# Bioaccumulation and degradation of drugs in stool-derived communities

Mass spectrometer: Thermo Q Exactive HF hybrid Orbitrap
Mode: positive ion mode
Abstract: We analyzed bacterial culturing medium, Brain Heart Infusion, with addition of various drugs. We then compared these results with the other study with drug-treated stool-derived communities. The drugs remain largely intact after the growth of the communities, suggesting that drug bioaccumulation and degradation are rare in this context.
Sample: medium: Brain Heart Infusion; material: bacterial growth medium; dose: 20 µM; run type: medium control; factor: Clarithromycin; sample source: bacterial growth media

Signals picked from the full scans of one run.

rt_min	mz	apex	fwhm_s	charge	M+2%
1.01	356.218	3.4e6	6	1	-
1.01	129.102	2.1e6	5	-	-
1.01	228.123	7.3e5	5	-	-
1.01	231.990	7.1e5	6	-	-
1.01	269.150	6.1e5	7	-	-
1.01	345.038	5.5e5	4	-	-
1.01	107.061	4.5e5	6	-	-
1.01	287.208	3.9e5	7	-	-
1.02	224.118	8.8e5	7	-	-
1.02	265.191	8.6e5	6	-	-
1.02	163.087	7.4e5	7	-	-
1.02	144.066	6.3e5	9	-	-
1.02	268.118	4.8e5	14	-	-
1.02	173.092	4.7e5	6	-	-
1.02	378.201	4.3e5	11	-	-
1.02	161.092	3.8e5	4	-	-
1.02	449.237	1.6e6	8	1	-
1.02	298.116	1.3e6	6	-	-
1.02	259.108	1.2e6	7	1	-
1.02	157.097	9.0e5	6	-	-
1.02	199.087	4.6e5	9	-	-
1.02	239.101	3.4e5	8	-	-
1.03	197.092	3.0e6	9	-	-
1.03	433.242	2.2e6	8	1	-
1.03	352.184	1.9e6	9	-	-
1.03	277.118	1.7e6	5	1	-
1.03	154.990	1.6e6	9	-	-
1.03	357.038	1.6e6	5	-	-
1.03	345.166	9.2e5	7	-	-
1.03	217.118	6.0e5	8	-	-
1.03	79.009	5.9e5	10	-	-
1.03	299.160	5.7e5	4	-	-
1.03	257.007	5.2e5	5	-	-
1.03	223.108	4.8e5	6	-	-
1.03	146.081	4.5e5	10	-	-
1.03	243.113	4.2e5	4	-	-
1.03	372.064	4.1e5	3	-	-
1.03	362.193	3.9e5	10	-	-
1.03	144.138	3.7e5	14	-	-
1.03	267.134	3.7e5	7	-	-
1.03	456.318	3.6e5	6	-	-
1.03	127.087	3.2e5	10	-	-
1.04	146.118	1.9e6	4	1	-
1.04	184.097	1.1e6	5	-	-
1.04	386.065	8.0e5	5	-	-
1.04	289.176	7.7e5	9	-	-
1.04	188.092	5.9e5	5	-	-
1.04	174.076	5.7e5	8	-	-
1.04	158.129	5.6e5	7	-	-
1.04	273.017	4.0e5	6	-	-
1.04	465.107	4.0e5	3	-	-
1.04	368.158	3.3e5	9	-	-
1.04	236.101	9.8e5	5	-	-
1.04	283.129	5.3e5	6	-	-
1.04	256.010	4.2e5	6	-	-
1.05	245.150	1.9e6	14	-	-
1.05	139.050	1.4e6	4	-	-
1.05	748.404	1.2e6	5	-	-
1.05	228.087	6.2e5	8	-	-
1.05	268.073	5.2e5	4	-	-
1.05	748.121	4.8e5	3	2	-
1.05	205.097	4.6e5	4	-	-
1.05	429.261	3.9e5	7	-	-
1.05	277.085	3.9e5	3	-	-
1.06	212.128	6.8e5	12	-	-
1.06	748.516	3.2e6	8	1	-
1.06	590.390	1.3e6	6	1	-
1.06	440.214	1.2e6	6	1	-
1.06	217.134	4.1e5	5	-	-
1.06	748.847	3.9e5	5	-	-
1.06	359.036	3.5e5	6	-	-
1.07	453.198	3.3e6	3	1	-
1.07	748.546	2.1e6	7	-	-
1.07	331.206	1.9e6	11	1	-
1.07	249.085	1.3e6	4	-	-
1.07	229.064	8.6e5	7	-	-
1.07	748.381	5.6e5	5	-	-
1.07	748.610	5.4e5	4	-	-
1.07	748.872	4.6e5	5	-	-
1.07	197.038	3.7e5	7	-	-
1.07	281.022	3.4e5	5	-	-
1.07	183.077	3.3e5	5	-	-
1.07	198.095	3.2e5	9	-	-
1.08	507.117	1.3e6	3	1	-
1.08	218.154	4.4e5	48	-	-
1.08	322.048	3.3e6	5	1	-
1.08	363.075	9.1e5	4	-	-
1.08	541.105	5.5e5	4	-	-
1.08	473.261	4.9e5	8	-	-
1.08	198.076	4.0e5	6	-	-
1.08	143.082	3.4e5	9	-	-
1.08	487.186	3.3e5	3	-	-
1.09	81.017	4.0e6	3	-	-
1.09	163.123	3.1e6	7	1	-
1.09	261.090	3.1e6	5	1	-
1.09	229.133	2.7e6	15	-	-
1.09	186.124	2.0e6	7	1	-
1.09	356.036	5.7e5	5	-	-
1.09	240.134	4.7e5	7	-	-
1.09	472.186	4.2e5	4	-	-
1.09	185.071	3.9e5	7	-	-
1.09	154.050	3.7e5	7	-	-
1.10	438.198	2.8e6	4	1	-
1.10	492.118	7.7e5	5	-	-
1.10	274.176	6.3e5	11	-	-
1.10	526.105	6.0e5	5	1	-
1.10	374.229	4.4e5	4	-	-
1.10	279.083	4.0e5	8	-	-
1.11	460.180	7.9e5	3	-	-
1.11	509.133	4.2e5	4	-	-
1.11	281.107	3.6e5	13	-	-
1.11	234.085	3.4e6	7	-	-
1.11	154.086	1.5e6	16	-	-
1.11	222.080	4.3e5	9	-	-
1.12	198.124	3.5e6	8	1	-
1.12	324.064	9.2e5	6	-	-
1.12	232.083	6.8e5	9	-	-
1.13	247.111	2.8e6	10	1	-
1.13	196.080	2.2e6	7	-	-
1.13	171.084	1.7e6	7	-	-
1.13	152.071	1.4e6	8	-	-
1.13	258.134	6.7e5	14	-	-
1.13	198.087	5.3e5	6	-	-
1.13	365.091	4.1e5	4	-	-
1.13	151.081	4.0e5	7	-	-
1.13	105.066	7.9e5	6	-	-
1.13	72.045	4.5e5	7	-	-
1.13	648.327	3.3e5	10	-	-
1.14	129.066	1.0e6	7	-	-
1.14	494.134	4.3e5	9	-	-
1.14	338.208	3.3e5	11	-	-
1.15	158.081	4.1e6	4	1	-
1.15	153.066	2.2e6	4	-	-
1.15	176.092	1.1e6	5	-	-
1.15	253.118	1.1e6	11	-	-
1.15	193.058	1.1e6	4	-	-
1.15	213.100	8.9e5	6	-	-
1.15	264.075	3.5e5	8	-	-
1.15	100.040	1.5e6	7	-	-
1.15	84.045	7.4e5	8	-	-
1.15	181.079	7.1e5	9	-	-
1.15	251.175	5.9e5	16	-	-
1.15	190.097	4.0e5	8	-	-
1.16	116.107	7.0e5	7	-	-
1.16	136.043	5.5e5	6	-	-
1.16	404.154	4.0e5	4	-	-
1.16	553.298	3.9e5	6	-	-
1.16	235.088	3.5e5	7	-	-
1.17	128.107	9.5e5	11	-	-
1.17	423.199	8.5e5	5	-	-
1.17	213.087	6.6e5	7	-	-
1.17	487.230	5.7e5	6	-	-
1.17	250.059	3.4e5	7	-	-
1.17	248.101	1.7e6	8	-	-
1.17	312.028	8.8e5	6	-	-
1.17	307.049	8.1e5	7	-	-
1.17	477.118	6.6e5	5	-	-
1.17	509.212	4.8e5	4	-	-
1.17	289.155	4.0e5	13	-	-
1.17	445.181	3.8e5	4	-	-
1.17	281.186	3.4e5	13	-	-
1.17	95.061	3.2e5	12	-	-
1.18	371.229	4.0e5	20	-	-
1.18	303.148	3.6e5	5	-	-
1.18	117.066	3.5e5	6	-	-
1.19	267.077	3.1e6	8	1	-
1.19	166.098	3.0e6	35	-	-
1.19	290.153	1.8e6	6	1	-
1.19	260.106	1.4e6	9	-	-
1.19	156.113	1.1e6	8	-	-
1.19	233.113	1.1e6	12	-	-
1.19	283.051	9.4e5	7	-	-
1.19	250.116	7.7e5	9	-	-
1.19	61.273	6.2e5	7	-	-
1.19	61.274	4.8e5	8	-	-
1.19	209.128	4.5e5	9	-	-
1.19	278.186	3.9e5	9	-	-
1.19	215.118	1.9e6	7	1	-
1.19	156.138	5.0e5	9	-	-
1.20	293.113	2.5e6	7	1	-
1.21	227.085	3.7e5	9	-	-
1.21	139.123	1.0e6	8	-	-
1.22	80.025	1.8e6	19	-	-
1.22	295.111	7.1e5	9	1	-
1.22	376.059	5.0e5	7	-	-
1.22	182.092	4.8e5	6	-	-
1.23	298.116	4.1e6	10	1	-
1.23	263.124	1.7e6	9	-	-
1.23	314.090	8.1e5	9	-	-
1.23	214.134	7.7e5	10	-	-
1.23	222.087	6.3e5	9	-	-
1.23	206.056	5.7e5	7	-	-
1.23	177.139	5.5e5	9	-	-
1.23	231.080	5.4e5	9	-	-
1.23	165.102	4.9e5	26	-	-
1.23	333.202	4.2e5	8	-	-
1.23	111.092	4.1e6	7	-	-
1.23	150.058	4.2e5	14	-	-
1.24	86.060	4.3e6	2	-	-
1.24	74.097	3.1e6	16	-	-
